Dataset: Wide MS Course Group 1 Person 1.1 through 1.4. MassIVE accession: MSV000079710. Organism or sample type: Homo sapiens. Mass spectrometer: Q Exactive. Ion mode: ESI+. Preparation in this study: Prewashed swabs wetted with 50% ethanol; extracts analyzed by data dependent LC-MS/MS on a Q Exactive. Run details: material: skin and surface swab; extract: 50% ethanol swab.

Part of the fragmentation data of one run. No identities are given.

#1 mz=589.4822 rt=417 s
         mass  Relative (%)
     589.4822           100
     313.2751             1
     305.1726             4
     262.2526             3
     147.8624             1
     114.9548             1
      95.0864             2
      89.0606             4
      87.0925             2
      85.0769             2
      81.0711             1

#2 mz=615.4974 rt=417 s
         mass  Relative (%)
     615.4958           100
     317.1739             4
     283.2675             4
     283.2360             4
     230.0504             4
     182.1693             3
     135.1540             4
     112.0884             4
     111.0454             4
      95.0869             4
      89.0611             5
      85.0771             4

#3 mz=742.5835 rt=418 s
         mass  Relative (%)
     724.5751             4
     563.5307             3
     562.5317             7
     545.5233             9
     544.5103            17
     280.2681            10
     263.2560            23
     262.2527           100
     262.2278             5
     250.2568             8
     245.2293             3
     121.1029             7
     119.0868             7
     117.0926             3
     107.0866             4
      95.0866             6
      89.0609             6
      85.0772             4
      81.0708             4

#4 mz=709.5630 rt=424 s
         mass  Relative (%)
     709.5595           100
     684.7217             2
     529.4155             2
     309.2785            25
     283.2669             3
     229.2341             2
     109.1025             2
      95.0866             4
      95.0498             2
      89.0608             4
      81.0708             3

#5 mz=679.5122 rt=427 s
         mass  Relative (%)
     679.5115           100
     619.4822             7
     607.4016             3
     601.4763             2
     551.3366             2
     530.8850             2
     495.2698             6
     439.2111             3
     431.0321             2
     383.1436             2
     243.7860             2
     150.1719             2
     117.0922             3
      95.0867             3
      93.0710             2
      89.0611             1
      87.0929             2
      87.0454             2
      85.0771             2
      81.0710             2

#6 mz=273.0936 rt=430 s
         mass  Relative (%)
     233.0778            21
     232.9651            16
     232.0725            33
     230.9680            17
     230.1429            24
     210.0282            18
     208.8859            16
     201.1660            21
     189.1153            21
     176.0094            55
     175.0993            17
     174.0113            73
     167.0075            22
     165.0105           100
     164.9970            15
     163.0996            19
     162.1033            18
     150.1045            91
     149.0843            18
     148.0886            29
     147.0706            18
     137.0842            21
     136.0879            18
     125.0842            15
     124.0882            21
     122.0723            14
     112.0879            24
     111.0930            15
     111.0812            16
     110.0726            20
      98.0722            16
      97.0662            15
      83.0617            24

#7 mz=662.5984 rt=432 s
         mass  Relative (%)
     495.2634             5
     439.2127             3
     309.2832             3
     284.2661            19
     283.2628           100
     256.2390             3
     255.2317            15
     117.0926             4
     115.0768             3
      89.0611             6
      87.0454             4
      85.1026             3

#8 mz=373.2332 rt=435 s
         mass  Relative (%)
     355.9451             5
     328.2364            19
     327.2269           100
     299.7441             4
     255.7843             5
     107.9221             5
      93.0930             4
      90.9773            48
      87.8726             5

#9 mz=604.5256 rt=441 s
         mass  Relative (%)
     604.5255           100
     396.7551             2
     215.8238             2
     163.1094             2
      85.0773             2

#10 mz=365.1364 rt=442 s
         mass  Relative (%)
     365.1356           100
     270.8947             4
     215.7778             4
     151.0984             4
     110.0726             5
     104.8536             3
      89.0609             4
      83.0506             4
      81.0713             5

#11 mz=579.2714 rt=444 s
         mass  Relative (%)
     164.9205           100
     142.9386            21

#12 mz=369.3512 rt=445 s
         mass  Relative (%)
     325.2166            18
     287.2787            20
     268.2641            11
     259.2445            10
     257.2297             9
     243.2150            20
     233.2280            13
     215.1826            19
     203.1822            23
     201.1668            20
     189.1668            21
     175.1483            32
     162.1374            10
     161.1324            92
     149.1324            51
     148.1217             9
     147.1167           100
     145.1020            11
     137.1339            16
     135.1186            78
     133.1029            25
     123.1185            30
     121.1014            37
     119.0870            16
     111.1184            17
     109.1014            73
     107.0870            25
     105.0714            18
      97.1027            21
      95.0860            85
      93.0703            32
      85.0774            34
      83.0861            33
      81.0704            61
      81.0662             9
      79.0554             9

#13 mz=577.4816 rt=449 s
         mass  Relative (%)
     577.4810            38
     164.9205           100
     142.9386            19

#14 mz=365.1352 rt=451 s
         mass  Relative (%)
     365.1356           100
     303.2337             5
     263.1647             4
     180.8631             4
     159.1184             5
     157.1030            15
     151.0985             4
     145.1029             5
     109.1015             3
     107.0867             5
      95.0870             5
      89.0608             7
      81.0709             7
      79.0846             3

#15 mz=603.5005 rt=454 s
         mass  Relative (%)
     603.4980           100
     536.4454             2
     535.4396             2
     117.0925             3
     115.0765             2
     109.1023             2
      95.0865             1
      90.9782             2
      87.0455             2
      85.0773             2

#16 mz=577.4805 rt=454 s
         mass  Relative (%)
     577.4799            51
     164.9205           100
     142.9385            20

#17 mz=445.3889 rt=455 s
         mass  Relative (%)
     445.3868           100
     368.3444             2
     367.3416             4
     213.1650             1
     173.1339             1
     159.1190             5
     147.1186             2
     145.1037             1
     135.1181             1
     109.1024             2
     105.0709             4
      97.1025             1
      95.0866             3
      81.0711             2

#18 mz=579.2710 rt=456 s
         mass  Relative (%)
     262.2528             8
     164.9205           100
     142.9385            20

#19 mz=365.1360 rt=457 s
         mass  Relative (%)
     365.1359           100
     319.2260             5
     243.1027             4
     225.1623             3
     185.7858             4
     159.1001             4
     157.1034            16
     110.0725             4
      89.0611             5
      87.0934             4
      81.0709             5

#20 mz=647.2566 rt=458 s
         mass  Relative (%)
     232.9078            27
     164.9205           100
     142.9386            29

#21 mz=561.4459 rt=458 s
         mass  Relative (%)
     442.3770            84
     285.2457            18
     262.2572           100
     240.9538            18
     109.1022            20
      95.0867            29

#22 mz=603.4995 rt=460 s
         mass  Relative (%)
     603.4972           100
     536.4413             3
     535.4395             6
     431.0070             2
     313.2769             2
     299.2616             2
     293.2127             2
     283.0822             2
     267.2347             3
     200.0769             2
     175.1348             3
     117.0925             9
     115.0767             4
      95.0865             2
      87.0452             3

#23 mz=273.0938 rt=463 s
         mass  Relative (%)
     269.8800            23
     251.8695            23
     233.0794            19
     232.0721            29
     229.1225            20
     214.1153            16
     205.0705            27
     203.1468            17
     201.1664            27
     192.1272            20
     188.0948            20
     176.0085            20
     174.0114            68
     167.0081            25
     165.0106            62
     163.0995            15
     151.0988            17
     150.1046           100
     150.0932            16
     149.0838            18
     148.0878            29
     136.0875            20
     124.0876            15
     122.0726            30
     112.0874            17
     111.0927            17
     110.0720            46
     109.1024            16
     109.0772            26
      98.0724            18
      97.0773            26
      95.0864            29

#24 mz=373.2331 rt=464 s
         mass  Relative (%)
     328.2361            25
     328.2008             5
     327.2269           100
     327.1935             8
     305.3481             4
     272.2082             4
     247.2439             6
      95.1138             4
      90.9771            73
      83.0331             4
      82.9888             4
      80.9489             5

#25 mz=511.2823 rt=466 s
         mass  Relative (%)
     308.8961             3
     306.9001             7
     238.9070             3
     226.9516             8
     158.9641            13
     144.9361             4
     142.9386           100
      90.9771            29

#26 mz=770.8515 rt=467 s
         mass  Relative (%)
     763.7650             6
     760.6316             6
     511.4086            16
     362.9334            15
     286.9899            41
     262.2566             6
     226.9515           100
     221.0155             4
     216.9257             6
     158.9642            44
     109.1023             4
      90.9781            42
      81.0707             6
      80.9489             4

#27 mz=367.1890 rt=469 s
         mass  Relative (%)
     220.9373            24
     184.8907            19
     164.9226             8
     161.1337             9
     158.9658            13
     152.1618             6
     147.1183            12
     142.9406            94
     133.1029             7
     124.0888             7
     109.1026             7
      90.9782           100
      82.9462            22
      81.0712             6
      80.9494            38

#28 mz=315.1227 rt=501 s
         mass  Relative (%)
     150.0630            14
     149.0597           100
     105.0351            21

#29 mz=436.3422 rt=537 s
         mass  Relative (%)
     383.6977             3
     358.0971             4
     229.1873             3
     167.0356            14
     150.0278            11
     149.0234           100
